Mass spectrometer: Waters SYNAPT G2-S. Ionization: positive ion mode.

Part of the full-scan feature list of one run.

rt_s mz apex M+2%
26 217.1055 5.4e2 -
34 367.8325 2.2e2 -
43 182.0579 6.5e2 -
46 280.0909 1.4e3 -
51 112.1117 2.1e3 -
51 166.0721 1.6e3 -
55 635.1367 2.6e3 -
55 160.0752 2.3e3 -
55 215.1386 7.8e2 -
55 135.0666 4.8e2 -
59 179.0481 2.8e3 -
59 181.0090 1.9e3 -
59 294.0020 1.7e3 -
59 344.0307 1.6e3 -
59 131.9296 1.5e3 -
59 211.0682 1.2e3 -
59 150.0574 1.2e3 -
59 169.0352 1.1e3 -
59 191.0398 1.1e3 -
59 311.0378 9.8e2 -
59 202.1798 9.2e2 -
59 386.0446 5.2e2 -
63 219.0171 2.9e3 -
63 295.0650 2.9e3 -
63 215.9709 2.4e3 -
63 261.1453 2.1e3 -
63 196.9434 2.0e3 -
63 174.9916 2.0e3 -
63 207.9679 2.0e3 -
63 115.9560 1.7e3 -
63 100.9912 1.6e3 -
63 136.9310 1.6e3 -
63 484.1134 1.5e3 -
63 154.0243 1.4e3 -
63 163.9690 1.4e3 -
63 300.0050 1.4e3 -
63 220.9975 1.2e3 -
63 220.9664 1.1e3 -
63 201.0067 1.1e3 -
63 179.9413 7.5e2 -
63 298.5688 7.2e2 -
63 137.2936 5.3e2 -
63 168.9811 4.7e2 -
66 388.0179 1.8e3 -
66 137.0602 1.7e3 -
66 355.0729 1.4e3 -
66 226.0442 1.3e3 -
66 158.1287 1.1e3 -
66 135.0023 7.1e2 -
66 153.9114 6.7e2 -
66 216.9741 6.6e2 -
66 197.0036 6.3e2 -
66 114.9665 6.2e2 -
66 211.9426 5.7e2 -
66 167.9737 5.0e2 -
66 138.9716 4.6e2 -
66 167.9617 4.0e2 -
66 170.0124 3.6e2 -
71 238.9747 2.8e3 -
71 150.9814 2.5e3 -
71 225.9666 1.8e3 -
71 315.9974 1.8e3 -
71 170.0641 1.7e3 -
71 358.0080 1.6e3 -
71 289.0385 1.4e3 -
71 124.0397 1.1e3 -
75 240.1085 1.5e3 -
75 245.1598 1.1e3 -
75 402.0328 7.9e2 -
75 222.9657 3.7e2 -
80 156.9810 1.9e3 -
80 138.9649 5.1e2 -
83 149.0195 2.5e3 -
83 143.0016 2.1e3 -
83 124.9913 2.0e3 -
83 114.9478 9.4e2 -
83 158.9965 8.4e2 -
83 216.9999 7.4e2 -
83 171.9817 6.9e2 -
83 235.9417 6.7e2 -
83 100.9320 4.7e2 -
83 141.9713 4.2e2 -
88 276.1434 2.9e3 -
88 455.0868 2.5e3 -
88 131.9505 1.8e3 -
88 161.9606 1.7e3 -
88 113.9759 1.6e3 -
88 143.9501 1.2e3 -
88 189.0068 1.1e3 -
88 203.9712 1.1e3 -
88 253.9531 9.1e2 -
88 282.9800 9.1e2 -
88 155.9725 8.7e2 -
88 268.0156 8.0e2 -
88 238.9549 6.7e2 -
88 173.9714 5.9e2 -
88 247.9974 5.8e2 -
91 411.0799 3.0e3 -
91 321.9979 2.8e3 -
91 208.9749 2.5e3 -
